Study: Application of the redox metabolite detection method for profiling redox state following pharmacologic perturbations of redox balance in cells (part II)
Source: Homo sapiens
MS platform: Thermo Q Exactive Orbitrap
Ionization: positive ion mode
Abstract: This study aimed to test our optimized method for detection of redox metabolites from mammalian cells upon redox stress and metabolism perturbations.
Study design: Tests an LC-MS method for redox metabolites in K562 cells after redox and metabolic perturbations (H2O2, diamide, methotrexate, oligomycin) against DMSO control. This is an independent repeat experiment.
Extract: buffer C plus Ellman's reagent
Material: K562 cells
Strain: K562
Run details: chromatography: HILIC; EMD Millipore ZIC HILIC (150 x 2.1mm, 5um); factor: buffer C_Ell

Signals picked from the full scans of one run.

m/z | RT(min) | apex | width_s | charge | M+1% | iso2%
427.160 | 8.98 | 4.1e5 | 11 | - | - | -
127.039 | 8.98 | 3.9e5 | 15 | - | - | -
143.995 | 8.98 | 3.8e5 | 13 | - | - | -
420.331 | 8.98 | 3.7e5 | 13 | - | - | -
950.597 | 8.98 | 3.3e5 | 11 | 3 | 275 | -
338.341 | 8.98 | 3.0e5 | 15 | - | - | -
144.065 | 8.98 | 2.7e5 | 9 | - | - | -
89.107 | 8.98 | 2.2e5 | 11 | - | - | -
190.034 | 8.98 | 2.1e5 | 9 | - | - | -
399.144 | 8.98 | 2.0e5 | 11 | - | - | -
174.039 | 9.02 | 8.3e5 | 41 | - | - | -
145.049 | 9.02 | 7.1e5 | 17 | - | - | -
104.070 | 9.02 | 6.4e5 | 15 | - | - | -
162.076 | 9.02 | 6.0e5 | 15 | - | - | -
152.047 | 9.02 | 4.8e5 | 32 | - | - | -
248.035 | 9.02 | 4.4e5 | 9 | - | - | -
194.084 | 9.02 | 3.5e5 | 13 | - | - | -
386.146 | 9.02 | 2.8e5 | 9 | - | - | -
199.100 | 9.02 | 2.7e5 | 9 | - | - | -
172.116 | 9.02 | 2.4e5 | 9 | - | - | -
502.136 | 9.05 | 7.2e5 | 11 | - | - | -
951.154 | 9.05 | 5.3e5 | 11 | - | - | -
760.582 | 9.05 | 4.1e5 | 28 | - | - | -
171.138 | 9.05 | 1.7e5 | 9 | - | - | -
686.096 | 9.09 | 1.0e6 | 11 | - | - | -
235.633 | 9.09 | 7.9e5 | 13 | - | - | -
147.028 | 9.09 | 6.8e5 | 11 | - | - | -
152.031 | 9.09 | 3.9e5 | 15 | - | - | -
175.119 | 9.09 | 3.7e5 | 13 | - | - | -
147.122 | 9.09 | 3.7e5 | 13 | - | - | -
331.001 | 9.09 | 2.6e5 | 17 | - | - | -
73.790 | 9.13 | 9.6e5 | 13 | - | - | -
151.047 | 9.13 | 7.1e5 | 13 | - | - | -
130.010 | 9.13 | 6.9e5 | 9 | - | - | -
73.789 | 9.13 | 6.0e5 | 15 | - | - | -
428.036 | 9.13 | 4.0e5 | 11 | - | - | -
130.034 | 9.13 | 3.8e5 | 17 | - | - | -
358.163 | 9.13 | 3.7e5 | 13 | - | - | -
177.123 | 9.13 | 3.3e5 | 11 | - | - | -
146.834 | 9.13 | 2.6e5 | 9 | - | - | -
298.096 | 9.13 | 2.5e5 | 11 | - | - | -
73.901 | 9.13 | 2.3e5 | 9 | - | - | -
85.052 | 9.13 | 2.2e5 | 19 | - | - | -
75.100 | 9.13 | 1.9e5 | 17 | - | - | -
130.089 | 9.16 | 8.5e5 | 15 | - | - | -
130.041 | 9.16 | 7.3e5 | 11 | - | - | -
92.016 | 9.16 | 4.1e5 | 11 | - | - | -
199.180 | 9.16 | 4.0e5 | 41 | - | - | -
277.199 | 9.16 | 3.1e5 | 28 | - | - | -
75.031 | 9.16 | 2.3e5 | 9 | - | - | -
293.145 | 9.20 | 8.3e5 | 11 | - | - | -
190.118 | 9.20 | 7.0e5 | 15 | - | - | -
458.100 | 9.20 | 6.0e5 | 24 | - | - | -
789.128 | 9.20 | 5.2e5 | 9 | - | - | -
112.039 | 9.20 | 5.1e5 | 15 | - | - | -
583.114 | 9.20 | 4.0e5 | 17 | - | - | -
536.164 | 9.20 | 1.8e5 | 26 | - | - | -
130.011 | 9.23 | 7.1e5 | 13 | - | - | -
708.128 | 9.23 | 5.2e5 | 17 | - | - | -
147.062 | 9.23 | 4.1e5 | 15 | - | - | -
147.064 | 9.23 | 3.7e5 | 13 | - | - | -
130.038 | 9.23 | 3.1e5 | 9 | - | - | -
130.065 | 9.23 | 2.5e5 | 13 | - | - | -
143.048 | 9.27 | 4.8e5 | 13 | - | - | -
147.057 | 9.27 | 2.1e5 | 15 | - | - | -
361.182 | 9.30 | 7.5e5 | 13 | - | - | -
108.011 | 9.30 | 6.8e5 | 13 | - | - | -
127.021 | 9.30 | 6.6e5 | 11 | - | - | -
883.145 | 9.30 | 4.7e5 | 9 | - | - | -
635.114 | 9.30 | 2.9e5 | 9 | - | - | -
344.065 | 9.30 | 2.4e5 | 15 | - | - | -
130.040 | 9.30 | 2.2e5 | 9 | - | - | -
130.022 | 9.30 | 2.1e5 | 21 | - | - | -
758.131 | 9.34 | 8.9e5 | 9 | - | - | -
501.065 | 9.34 | 8.0e5 | 15 | - | - | -
265.113 | 9.34 | 6.2e5 | 9 | - | - | -
376.051 | 9.34 | 5.7e5 | 13 | - | - | -
323.144 | 9.34 | 3.0e5 | 13 | - | - | -
127.019 | 9.34 | 3.0e5 | 15 | - | - | -
356.279 | 9.34 | 2.6e5 | 17 | - | - | -
950.930 | 9.34 | 2.6e5 | 9 | - | - | -
331.001 | 9.34 | 2.5e5 | 24 | - | - | -
194.084 | 9.34 | 2.4e5 | 17 | - | - | -
351.055 | 9.34 | 2.2e5 | 13 | - | - | -
134.058 | 9.38 | 1.0e6 | 13 | - | - | -
133.055 | 9.38 | 9.4e5 | 11 | - | - | -
133.065 | 9.38 | 7.9e5 | 11 | - | - | -
626.079 | 9.38 | 4.7e5 | 13 | - | - | -
368.081 | 9.38 | 2.9e5 | 15 | - | - | -
625.736 | 9.38 | 2.8e5 | 11 | - | - | -
301.114 | 9.38 | 2.5e5 | 11 | - | - | -
133.102 | 9.38 | 2.3e5 | 13 | - | - | -
133.020 | 9.38 | 2.2e5 | 9 | - | - | -
70.029 | 9.38 | 2.1e5 | 13 | - | - | -
112.050 | 9.38 | 2.0e5 | 9 | - | - | -
398.032 | 9.41 | 9.6e5 | 17 | - | - | -
133.067 | 9.41 | 7.7e5 | 11 | - | - | -
159.029 | 9.41 | 7.5e5 | 15 | - | - | -
113.023 | 9.41 | 5.8e5 | 19 | - | - | -
72.044 | 9.41 | 5.0e5 | 11 | - | - | -
